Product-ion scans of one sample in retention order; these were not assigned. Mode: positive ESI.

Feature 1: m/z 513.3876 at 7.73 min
mz,intensity
511.346,51
510.403,25
510.216,13
508.348,30
507.861,33
507.352,36
506.378,14
505.377,56
504.877,100
502.802,13
499.393,14
499.360,20
493.218,16
481.281,13
451.901,15
413.267,23
401.745,16
397.265,13
395.222,24
392.759,18
389.278,16
384.239,16
365.143,13
329.213,13
311.206,19
267.163,15
245.137,19
243.122,33
241.103,20
220.127,14
211.163,15
187.144,15
177.089,19
161.123,14
143.016,24
133.084,37

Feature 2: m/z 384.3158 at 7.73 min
mz,intensity
384.315,100
382.309,13
366.177,12
365.189,15
362.195,14
360.191,13
359.187,18
351.270,11
343.179,12
342.266,11
342.211,12
342.180,24
341.176,38
339.176,13
336.169,12
324.315,13
317.204,15
273.173,12
235.081,12
205.021,13
202.001,12
201.024,21
199.087,17
191.001,21
189.162,12
189.006,11
166.005,12
159.012,15
155.021,11
149.001,13
147.112,12
142.979,13
141.002,11
123.118,17
109.098,13
107.082,14

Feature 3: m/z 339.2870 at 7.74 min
mz,intensity
339.287,100
337.105,10
336.784,3
303.143,4
300.169,3
275.052,4
257.241,4
189.012,4
185.012,4
152.011,4
110.976,6

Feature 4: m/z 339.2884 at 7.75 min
mz,intensity
339.288,100
337.213,8
337.175,9
337.103,67
303.306,11
298.265,12
267.274,13
239.241,8
233.219,12
220.139,10
213.021,12
211.029,9
201.025,8
189.003,11
141.126,13
140.984,7
105.071,11

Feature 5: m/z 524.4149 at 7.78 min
mz,intensity
524.410,100
522.650,21
522.349,25
521.344,29
507.507,28
507.389,26
497.409,28
490.376,17
489.349,15
480.398,16
479.398,73
392.336,19
373.314,19
366.722,19
327.211,20
303.313,21
285.274,16
285.248,22
283.179,24
271.991,19
269.208,26
261.201,24
258.269,25
243.234,19
211.094,17
203.183,18
177.114,33
169.186,21
157.098,19
147.112,21
139.076,21
133.104,21
132.957,19
129.066,23
109.105,23
107.962,22

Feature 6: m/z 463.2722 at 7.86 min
mz,intensity
463.271,15
429.082,4
426.339,4
425.403,4
393.917,4
385.319,6
384.320,26
383.373,4
383.314,100
363.338,4
339.187,4
299.240,4
294.230,4
290.240,5
273.265,4
272.700,4
236.130,4
233.171,6
232.194,7
231.197,10
202.085,4
193.142,4
185.133,5
173.153,16
159.145,5
155.073,5
151.149,5
151.097,5
141.973,5
131.107,5
116.111,4
115.114,13
97.103,5

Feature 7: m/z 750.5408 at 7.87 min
mz,intensity
750.541,100
748.514,7
747.593,19
746.593,19
744.047,7
743.565,9
713.557,7
630.467,7
525.331,7
521.408,6
483.229,7
471.314,7
349.216,6
328.136,8
327.754,7
327.215,6
309.231,6
301.725,9
301.214,7
298.742,7
272.191,7
269.723,6
266.105,7
233.177,10
231.199,7
227.201,6
176.132,7
176.103,6
175.129,6
174.156,12
173.151,26
157.088,6
133.088,7
131.089,7
115.112,13
101.061,7

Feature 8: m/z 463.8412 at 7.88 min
mz,intensity
463.840,67
461.360,17
461.319,12
459.315,9
455.825,15
455.326,20
453.055,9
452.845,21
402.307,11
384.323,31
383.313,100
366.295,10
349.279,9
347.179,12
312.227,11
301.217,9
275.170,11
269.221,10
257.184,9
253.290,10
248.202,9
243.174,12
221.140,10
214.156,11
211.075,9
208.971,9
193.084,9
173.158,17
134.088,12
115.113,14

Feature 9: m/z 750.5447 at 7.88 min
mz,intensity
750.541,100
747.585,39
747.490,48
746.600,60
670.542,26
578.521,20
421.133,21
395.366,25
357.795,22
336.971,26
336.760,26
330.742,23
327.229,23
319.172,22
307.234,20
301.214,25
299.237,20
298.739,59
279.126,21
255.233,23
241.205,32
234.176,27
234.112,26
232.139,26
231.198,53
229.163,20
222.998,20
214.151,44
211.170,19
205.158,25
173.152,82
117.090,22
116.120,20
116.084,20
115.112,20
101.099,21

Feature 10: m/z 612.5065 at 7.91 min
mz,intensity
612.505,100
597.480,5
596.482,15
595.480,59
551.309,5
549.247,4
459.332,4
434.701,4
415.242,4
380.188,4
372.237,7
371.219,6
359.346,4
357.342,7
355.085,6
314.314,5
313.306,9
311.290,4
309.276,5
299.058,7
298.309,4
293.170,5
287.270,6
270.979,4
243.203,4
221.229,4
221.139,9
195.113,4
177.112,16
175.102,4
133.085,18
127.149,4
121.036,4
117.093,4
111.081,4
109.103,4

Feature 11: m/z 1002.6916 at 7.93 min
mz,intensity
1002.698,75
1000.674,12
991.641,5
986.642,8
985.673,4
929.814,6
691.477,6
608.511,7
529.265,5
484.405,6
480.365,6
472.174,6
432.085,5
371.101,6
312.297,30
311.293,100
285.027,8
227.199,12
173.115,6
173.077,6

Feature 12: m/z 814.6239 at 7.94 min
mz,intensity
814.624,100
812.702,9
799.600,10
798.612,6
797.593,17
726.494,9
649.357,8
531.283,8
511.793,8
489.217,8
455.161,8
447.284,8
441.268,6
430.962,9
399.262,8
371.224,8
332.178,9
256.009,8
234.182,8
159.067,11

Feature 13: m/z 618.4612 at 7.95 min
mz,intensity
618.462,100
616.848,8
616.519,8
615.522,9
615.481,5
615.384,5
605.161,8
597.480,8
581.667,7
459.285,8
399.830,7
393.968,7
377.803,9
339.319,7
326.237,7
311.259,7
268.921,7
254.145,9
243.154,9
227.201,7
203.013,7
161.129,8
125.095,7
122.062,9

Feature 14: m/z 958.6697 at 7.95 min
mz,intensity
958.663,100
957.139,5
956.653,31
942.647,9
941.628,12
923.604,8
840.764,8
647.403,8
635.424,9
529.284,11
498.365,6
443.372,6
437.358,9
419.246,8
361.301,8
337.136,9
313.289,8
312.298,28
311.736,10
311.295,93
287.105,9
277.223,9
276.135,8
269.968,8
255.231,8
228.201,8
227.202,27
205.075,9
137.062,8

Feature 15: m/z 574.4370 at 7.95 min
mz,intensity
574.435,100
572.816,9
572.393,5
571.658,4
571.484,8
571.399,7
554.476,5
471.297,6
459.366,7
377.274,7
372.202,6
370.814,7
340.169,7
311.290,9
281.140,7
276.155,6
273.143,6
263.128,6
238.885,7
223.143,6
213.168,7
205.112,6
142.943,8
141.113,5

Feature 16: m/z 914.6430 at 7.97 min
mz,intensity
914.639,61
913.114,4
912.625,12
911.605,8
911.569,4
910.615,6
898.610,6
897.621,13
790.001,4
725.733,7
631.111,6
618.441,5
605.352,6
530.278,4
529.268,6
375.211,6
349.164,7
312.360,5
312.303,26
311.295,100
293.197,6
201.179,6
199.171,6
199.126,8
171.141,4
96.091,6

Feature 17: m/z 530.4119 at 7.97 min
mz,intensity
530.410,100
528.448,6
527.443,6
527.371,5
523.505,6
515.321,6
515.209,6
510.425,5
497.371,7
497.249,8
469.279,7
443.374,6
411.362,7
365.143,6
363.212,6
311.296,9
259.157,5
203.166,6
199.128,6
117.095,7
106.074,6

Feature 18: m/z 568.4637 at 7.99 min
mz,intensity
566.412,14
566.093,7
565.838,7
553.425,7
552.456,43
551.452,100
549.434,8
548.241,8
529.334,7
485.368,8
420.362,7
411.204,7
371.270,7
327.201,16
314.318,8
313.313,17
309.194,7
295.185,8
290.135,7
285.272,7
285.211,7
283.260,16
283.173,8
275.029,7
265.163,6
229.921,7
223.170,8
221.140,7
205.144,8
188.102,7
177.112,14
175.128,8
161.095,7
133.086,17
117.957,7
97.099,7

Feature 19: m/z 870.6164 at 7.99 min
mz,intensity
870.616,88
868.687,6
867.567,6
867.070,7
866.672,7
855.592,4
854.593,4
853.586,15
797.498,7
713.477,7
681.693,6
531.386,10
457.769,8
399.349,7
369.418,6
368.426,14
313.110,6
312.296,17
311.294,100
305.169,6
291.121,6
280.943,6
227.210,6
207.105,7
189.044,6
147.109,9
113.064,9

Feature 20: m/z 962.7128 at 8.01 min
mz,intensity
962.715,100
961.012,6
960.690,13
958.673,6
956.250,8
946.674,6
945.665,6
932.556,10
875.576,6
832.529,6
609.360,10
577.130,8
494.009,8
485.088,8
481.377,8
464.198,10
347.285,8
312.300,8
311.353,8
311.294,49
231.193,6
228.202,11
227.199,46
221.134,10
173.159,8
165.165,8
159.140,8
117.090,8
109.097,8

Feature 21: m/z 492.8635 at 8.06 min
mz,intensity
492.862,100
490.881,16
490.381,31
485.350,10
484.851,48
484.350,46
483.377,14
482.875,24
482.375,47
481.872,47
428.307,7
385.804,9
347.275,8
327.757,8
301.219,10
298.745,9
273.163,9
272.696,10
270.219,7
243.177,21
233.179,7
231.194,15
214.158,14
209.152,8
174.155,11
173.155,40
173.129,7
143.106,8
117.091,8
115.113,21
109.099,9

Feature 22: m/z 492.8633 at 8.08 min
mz,intensity
492.861,100
490.887,18
490.385,28
485.354,13
484.850,23
484.347,64
483.818,9
483.378,7
482.872,14
482.370,48
481.872,42
347.284,8
330.739,6
327.760,7
301.720,7
301.214,11
291.214,7
290.237,7
272.194,21
270.217,7
269.717,9
243.175,28
233.181,16
232.194,6
231.196,15
214.153,21
175.135,14
174.158,16
173.153,43
117.092,10
116.114,7
115.112,29

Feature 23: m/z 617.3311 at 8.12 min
mz,intensity
617.330,100
615.431,5
613.470,8
606.379,7
587.392,7
537.385,6
515.385,7
513.370,13
498.391,5
497.383,19
483.202,7
470.339,8
450.089,8
388.925,9
372.098,8
324.867,8
323.245,8
261.179,7
239.087,6
235.102,7
227.204,5
199.095,9
195.065,7
176.978,8
156.020,8
144.995,7
144.933,5
142.937,6
142.117,7
141.112,7
128.944,8
125.097,8
107.009,6

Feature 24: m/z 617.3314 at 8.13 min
mz,intensity
617.328,100
615.421,3
614.343,4
574.888,4
572.478,5
553.318,4
539.820,4
538.468,3
538.370,3
538.159,4
513.379,4
498.386,3
497.383,13
493.421,3
386.920,4
320.858,4
319.199,4
311.290,4
297.201,5
267.931,4
265.106,5
263.149,4
249.218,4
233.184,4
227.131,5
213.078,4
197.220,4
183.207,4
170.090,4
157.083,4
155.110,4
142.936,9
141.115,4
130.162,4
107.086,4

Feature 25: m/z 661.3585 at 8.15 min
mz,intensity
661.353,100
659.474,11
659.414,6
607.485,4
581.402,7
557.408,6
542.408,10
541.452,6
541.405,21
498.362,6
467.385,6
406.256,6
383.143,6
361.263,4
352.116,7
317.241,4
314.289,6
313.275,5
299.168,6
283.117,4
261.169,6
245.145,6
243.115,4
239.089,6
229.105,6
195.063,5
193.045,7
152.033,5
151.031,4
143.088,6
136.974,5
105.073,6
79.110,6

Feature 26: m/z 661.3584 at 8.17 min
mz,intensity
661.356,100
659.472,10
653.939,4
653.462,2
651.476,4
650.971,2
650.619,3
581.383,3
558.410,2
543.415,2
542.415,8
541.822,3
541.406,10
467.378,2
453.343,2
424.190,2
368.108,2
339.322,2
313.274,3
287.145,3
283.117,2
276.310,2
243.110,2
210.146,3
178.114,2
177.110,6
161.140,2
161.118,2
146.091,2
144.935,2
142.938,3
133.086,4
131.011,2
127.147,2
125.023,2
117.096,2

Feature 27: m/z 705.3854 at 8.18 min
mz,intensity
705.384,100
703.485,6
703.406,5
662.463,5
633.490,5
625.519,6
587.434,4
586.549,6
586.432,18
585.689,5
585.437,35
581.379,5
541.403,5
501.313,5
497.381,4
405.295,6
372.911,6
333.259,6
331.171,5
309.131,7
287.147,6
283.113,5
265.095,9
262.997,5
255.211,6
239.084,5
227.202,6
195.059,5
160.122,5
142.934,6
131.091,6
125.092,5

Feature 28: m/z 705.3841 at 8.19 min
mz,intensity
705.381,100
701.515,2
697.985,3
667.487,4
625.429,3
605.475,4
602.439,3
587.444,4
586.435,9
585.430,12
516.391,3
493.350,2
449.329,3
405.299,3
388.897,3
386.263,3
369.225,3
357.238,2
335.181,2
332.236,2
326.179,3
284.117,3
283.114,3
280.263,2
271.224,2
265.102,5
250.233,3
239.091,2
212.985,2
201.173,3
195.071,2
184.075,3
174.986,3
169.085,2
142.941,5
117.090,2

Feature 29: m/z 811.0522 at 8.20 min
mz,intensity
811.053,34
809.523,6
809.396,5
802.523,6
802.057,9
780.443,5
763.979,5
531.344,6
479.385,5
437.235,5
371.247,5
335.200,5
316.680,5
311.237,5
309.175,6
297.255,5
281.149,6
256.231,5
255.229,7
229.205,7
228.202,34
227.200,100
201.112,10
177.114,5
149.054,6
133.085,13
123.115,5
119.050,5

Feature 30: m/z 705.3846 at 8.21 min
mz,intensity
705.384,100
703.554,1
703.478,2
671.747,1
664.491,1
661.143,1
658.480,1
625.435,2
606.444,1
605.444,3
604.444,2
603.440,2
601.421,1
587.442,2
586.433,7
585.434,17
541.416,2
499.370,1
497.379,2
423.257,1
405.295,1
353.158,1
331.175,1
328.737,1
287.145,1
283.116,2
273.209,1
257.018,1
243.123,2
240.088,1
239.083,3
221.071,1
197.066,1
195.060,2
169.124,1
129.976,1

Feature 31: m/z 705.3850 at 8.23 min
mz,intensity
705.381,100
702.824,1
702.481,1
617.336,1
605.450,4
604.456,3
603.446,2
601.424,2
587.441,3
586.435,8
585.434,21
584.394,1
584.259,1
541.399,3
497.371,1
423.355,1
415.262,1
362.284,1
353.225,2
309.124,3
295.117,1
284.118,1
269.247,1
265.098,3
249.215,1
239.085,4
219.128,2
211.202,1
195.065,1
177.114,1
173.137,1
169.194,1
141.072,1
131.002,1
127.108,1
107.088,2

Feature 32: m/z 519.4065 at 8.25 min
mz,intensity
519.404,91
517.576,6
514.375,9
513.874,28
513.371,52
512.893,7
512.392,10
511.894,19
511.392,71
511.017,7
510.891,100
427.306,6
407.300,7
405.319,6
301.222,14
300.731,8
298.742,13
291.223,6
289.239,11
272.196,16
270.218,11
269.722,28
251.185,6
243.177,15
241.197,8
233.175,15
231.197,26
214.157,9
185.136,6
175.130,9
173.153,33
117.092,15
115.113,16

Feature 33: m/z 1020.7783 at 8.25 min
mz,intensity
1020.777,100
1019.111,2
1018.748,3
1004.754,2
1003.760,9
991.703,3
954.811,4
927.569,3
882.492,3
881.499,4
842.869,3
802.514,3
798.610,3
737.510,3
723.474,3
640.123,3
529.329,3
523.380,2
506.360,3
481.362,3
413.251,3
409.199,3
407.305,4
363.215,3
312.298,3
296.211,3
289.233,4
249.206,4
231.191,7
173.153,19
158.018,4
115.112,7

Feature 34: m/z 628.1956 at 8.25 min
mz,intensity
626.480,14
577.133,10
447.114,15
446.122,17
445.121,25
429.092,15
411.353,9
386.189,9
373.097,12
372.100,39
371.101,100
357.069,20
355.070,39
313.282,8
300.058,9
299.059,24
298.077,10
297.080,28
286.012,12
285.006,29
283.032,14
281.055,11
250.964,9
248.027,9
241.155,9
239.248,9
227.027,10
226.045,23
225.043,47
223.064,39
213.110,9
207.037,21
167.056,12
149.042,12
141.114,11
141.093,9

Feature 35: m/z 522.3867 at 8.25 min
mz,intensity
522.384,100
520.856,9
520.415,15
519.909,52
519.403,33
514.372,16
513.872,31
513.430,12
513.369,49
511.894,18
511.392,58
510.894,57
502.376,10
405.319,11
359.262,13
330.242,11
327.763,9
311.297,12
301.219,10
298.741,12
273.168,10
244.184,9
243.177,24
241.201,10
233.172,13
231.191,18
214.154,10
173.154,35
117.091,15
115.111,40

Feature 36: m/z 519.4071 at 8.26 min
mz,intensity
519.406,54
514.369,4
513.871,20
513.370,35
512.394,7
511.895,21
511.392,55
510.893,100
405.322,3
356.774,4
327.763,8
301.213,5
299.244,5
298.741,10
291.217,4
289.234,9
272.198,3
270.716,4
270.222,4
269.718,5
251.186,3
243.175,11
233.176,5
232.194,4
231.196,11
175.131,6
174.159,8
173.154,36
117.091,10
115.111,15

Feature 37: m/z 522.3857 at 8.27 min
mz,intensity
522.385,100
520.406,22
519.907,62
519.461,7
519.405,37
514.377,12
513.869,29
513.369,74
512.891,8
511.893,30
511.393,53
510.893,47
330.238,8
327.763,9
307.740,7
301.218,13
272.193,18
270.220,11
269.721,20
243.175,15
234.176,8
233.176,15
231.195,18
214.154,22
175.135,10
173.155,38
117.091,24
115.112,22

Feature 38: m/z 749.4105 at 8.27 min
mz,intensity
749.407,100
747.489,5
746.986,8
738.617,5
738.494,5
738.120,5
732.292,5
728.440,5
647.478,7
631.485,6
631.447,5
630.465,14
629.459,33
453.385,5
453.344,5
388.235,5
369.743,5
359.263,5
327.757,5
309.206,5
307.740,5
272.191,9
250.208,8
243.175,5
228.205,10
227.203,27
217.108,5
199.168,6
174.145,5
173.153,8
159.144,6
153.057,5
127.081,5
117.091,5
115.111,7
108.088,5

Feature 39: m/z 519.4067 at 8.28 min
mz,intensity
519.405,70
514.877,3
514.374,7
513.870,19
513.370,33
512.399,4
511.895,16
511.509,3
511.395,64
510.893,100
328.261,3
327.765,4
321.173,4
301.218,5
298.741,9
289.238,5
272.199,7
270.217,5
269.720,11
249.204,4
243.175,5
241.199,6
233.174,7
231.196,12
214.156,11
175.131,5
173.153,35
117.091,8
115.112,14

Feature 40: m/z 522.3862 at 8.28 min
mz,intensity
522.383,100
520.408,13
519.906,35
519.405,39
514.866,8
514.376,10
513.871,43
513.369,51
512.402,10
511.898,15
511.394,65
510.892,54
447.288,6
301.218,7
299.242,6
289.238,10
272.194,9
269.718,20
261.207,10
243.174,9
241.195,6
233.173,12
232.199,7
231.196,14
214.155,23
175.134,8
174.156,7
173.154,50
117.092,12
115.111,24

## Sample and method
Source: Homo sapiens
Mass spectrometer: maXis
Preparation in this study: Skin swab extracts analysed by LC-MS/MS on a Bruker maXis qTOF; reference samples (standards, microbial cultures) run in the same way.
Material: skin swab
Project: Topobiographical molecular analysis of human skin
